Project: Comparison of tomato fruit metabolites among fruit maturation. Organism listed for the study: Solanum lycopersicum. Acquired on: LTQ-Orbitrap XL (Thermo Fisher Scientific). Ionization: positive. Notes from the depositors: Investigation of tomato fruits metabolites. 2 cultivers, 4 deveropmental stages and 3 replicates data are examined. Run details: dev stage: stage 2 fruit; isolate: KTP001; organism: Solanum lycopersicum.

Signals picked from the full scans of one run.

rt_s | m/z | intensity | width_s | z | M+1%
4537 | 577.826 | 3.3e4 | 16 | - | -
4539 | 199.187 | 5.5e4 | 19 | - | -
4541 | 577.840 | 3.2e4 | 16 | - | -
4545 | 540.947 | 5.0e4 | 12 | - | -
4547 | 235.188 | 3.1e4 | 10 | - | -
4559 | 235.174 | 4.7e4 | 16 | - | -
4563 | 327.076 | 4.5e4 | 12 | - | -
4565 | 111.020 | 4.4e4 | 230 | - | -
4569 | 235.175 | 7.3e4 | 29 | - | -
4573 | 578.045 | 3.3e4 | 27 | - | -
4576 | 327.080 | 3.4e4 | 27 | - | -
4578 | 199.184 | 3.7e4 | 14 | - | -
4584 | 199.188 | 5.4e4 | 51 | - | -
4592 | 702.213 | 3.9e4 | 16 | - | -
4594 | 792.562 | 5.0e4 | 16 | 1 | 39
4594 | 235.175 | 4.6e4 | 43 | - | -
4598 | 327.071 | 4.3e4 | 27 | - | -
4602 | 235.173 | 3.4e4 | 62 | - | -
4604 | 327.065 | 3.1e4 | 12 | - | -
4606 | 199.186 | 5.1e4 | 12 | - | -
4608 | 235.185 | 6.6e4 | 66 | - | -
4608 | 327.079 | 3.3e4 | 14 | - | -
4610 | 540.612 | 6.8e4 | 16 | - | -
4615 | 199.187 | 4.5e4 | 16 | - | -
4615 | 327.092 | 3.6e4 | 12 | - | -
4621 | 199.185 | 5.7e4 | 25 | - | -
4621 | 327.097 | 4.9e4 | 16 | - | -
4643 | 235.175 | 5.1e4 | 49 | - | -
4649 | 199.187 | 4.1e4 | 16 | - | -
4655 | 327.085 | 3.8e4 | 23 | - | -
4655 | 199.190 | 3.8e4 | 16 | - | -
4664 | 235.185 | 6.5e4 | 37 | - | -
4664 | 199.187 | 4.9e4 | 49 | - | -
4674 | 235.175 | 6.0e4 | 31 | - | -
4674 | 535.271 | 4.6e4 | 68 | - | -
4676 | 818.412 | 3.9e4 | 70 | - | -
4682 | 327.087 | 3.2e4 | 16 | - | -
4694 | 199.187 | 4.3e4 | 23 | - | -
4694 | 327.077 | 3.7e4 | 10 | - | -
4711 | 235.175 | 6.2e4 | 16 | - | -
